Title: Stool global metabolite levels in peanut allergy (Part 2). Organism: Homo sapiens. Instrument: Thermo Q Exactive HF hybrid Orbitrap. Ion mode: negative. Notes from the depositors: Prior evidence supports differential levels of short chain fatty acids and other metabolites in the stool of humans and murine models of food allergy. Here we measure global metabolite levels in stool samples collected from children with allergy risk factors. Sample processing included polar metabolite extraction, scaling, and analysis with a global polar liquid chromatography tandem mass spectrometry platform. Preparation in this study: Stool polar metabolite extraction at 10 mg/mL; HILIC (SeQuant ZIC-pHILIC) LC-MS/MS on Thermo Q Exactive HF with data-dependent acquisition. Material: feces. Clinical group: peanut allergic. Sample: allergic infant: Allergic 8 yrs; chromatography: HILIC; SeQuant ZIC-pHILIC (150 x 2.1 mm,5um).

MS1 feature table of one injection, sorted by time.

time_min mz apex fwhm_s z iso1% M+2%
3.56 287.1861 8.7e4 21 - - -
3.56 223.0988 8.4e4 21 - - -
3.56 226.1388 8.0e4 19 - - -
3.56 393.2282 7.9e4 17 - - -
3.56 333.1704 7.9e4 24 - - -
3.56 313.1661 7.8e4 10 - - -
3.56 161.0984 6.9e4 13 - - -
3.56 302.1456 6.8e4 17 - - -
3.56 195.0657 6.8e4 16 - - -
3.56 337.2023 6.8e4 33 - - -
3.56 244.1389 6.7e4 26 - - -
3.56 467.3381 6.6e4 19 - - -
3.56 205.1335 6.2e4 21 - - -
3.56 86.3605 5.8e4 16 - - -
3.56 203.1176 5.6e4 15 - - -
3.56 77.7621 5.3e4 10 - - -
3.59 113.0025 2.1e5 7 - - -
3.59 254.1524 2.1e5 12 - - -
3.59 112.9379 1.8e5 10 - - -
3.59 268.1681 1.5e5 42 - - -
3.59 196.1103 1.4e5 22 - - -
3.59 157.0863 1.4e5 10 - - -
3.59 113.0314 1.2e5 10 - - -
3.59 113.0014 1.0e5 10 - - -
3.59 230.1412 4.6e4 17 - - -
3.62 516.2750 1.9e5 15 - - -
3.62 112.7223 1.5e5 12 - - -
3.62 113.2477 1.2e5 14 - - -
3.62 243.1598 1.1e5 44 - - -
3.62 365.2333 1.1e5 17 - - -
3.62 181.0499 1.1e5 16 - - -
3.62 209.1180 1.1e5 14 - - -
3.62 293.1508 1.0e5 11 - - -
3.62 77.9409 4.6e4 13 - - -
3.65 271.1187 1.6e5 14 - - -
3.65 169.0982 1.4e5 11 - - -
3.65 116.0707 1.2e5 18 - - -
3.65 185.1179 1.0e5 5 - - -
3.65 150.0553 9.8e4 7 - - -
3.65 216.1238 9.3e4 26 - - -
3.65 285.0612 9.2e4 19 - - -
3.65 316.1879 9.0e4 7 - - -
3.65 213.9636 8.8e4 8 - - -
3.68 144.0448 1.8e5 12 - - -
3.68 482.2869 1.6e5 15 1 21 -
3.68 202.0290 1.4e5 11 - - -
3.68 96.9687 1.2e5 65 - - -
3.68 477.2500 1.0e5 8 - - -
3.68 253.0718 8.7e4 10 - - -
3.68 299.1290 8.4e4 5 - - -
3.68 309.1349 7.7e4 7 - - -
3.68 317.1143 6.2e4 7 - - -
3.71 165.0551 2.0e5 19 - - -
3.71 179.0344 1.5e5 21 - - -
3.71 229.0713 7.6e4 14 - - -
3.71 137.0596 6.9e4 6 - - -
3.71 203.0555 6.4e4 19 - - -
3.71 90.0266 6.1e4 5 - - -
3.71 114.9352 5.9e4 7 - - -
3.71 363.2387 5.8e4 11 - - -
3.74 522.2628 8.7e4 9 - - -
3.74 227.0923 6.6e4 9 - - -
3.76 116.0709 1.3e5 20 - - -
3.76 234.1689 9.7e4 85 - - -
3.76 193.0499 6.1e4 11 - - -
3.76 137.0235 4.9e4 15 - - -
3.76 85.0282 4.3e4 9 - - -
3.76 308.1142 4.1e4 9 - - -
3.78 171.1133 1.5e5 22 - - -
3.78 197.9684 1.2e5 14 - - -
3.78 151.0395 8.8e4 26 - - -
3.78 470.2297 8.0e4 19 - - -
3.78 192.0660 7.9e4 38 - - -
3.78 224.0924 7.8e4 20 - - -
3.78 122.0317 7.0e4 11 - - -
3.78 176.0709 6.8e4 11 - - -
3.78 217.1078 6.4e4 9 - - -
3.78 98.0237 6.1e4 7 - - -
3.78 90.9702 5.8e4 33 - - -
3.78 171.1383 5.6e4 19 - - -
3.78 150.5982 4.8e4 11 - - -
3.78 245.1392 4.6e4 10 - - -
3.78 241.1078 4.0e4 14 - - -
3.78 209.0447 3.7e4 10 - - -
3.81 236.0562 1.8e5 51 - - -
3.81 321.1452 1.1e5 24 - - -
3.81 123.9012 6.8e4 21 - - -
3.81 215.0712 4.9e4 12 - - -
3.81 233.0670 4.1e4 15 - - -
3.81 89.0384 3.7e4 61 - - -
3.81 237.1129 3.5e4 25 - - -
3.83 111.0191 1.2e5 34 - - -
3.83 137.0603 9.0e4 13 - - -
3.83 114.9353 6.2e4 6 - - -
3.83 180.1137 3.9e4 14 - - -
3.83 149.0003 3.6e4 9 - - -
3.83 105.9350 3.4e4 5 - - -
3.85 92.0205 6.2e4 15 - - -
3.85 101.0232 5.5e4 20 - - -
3.85 247.1186 5.0e4 36 - - -
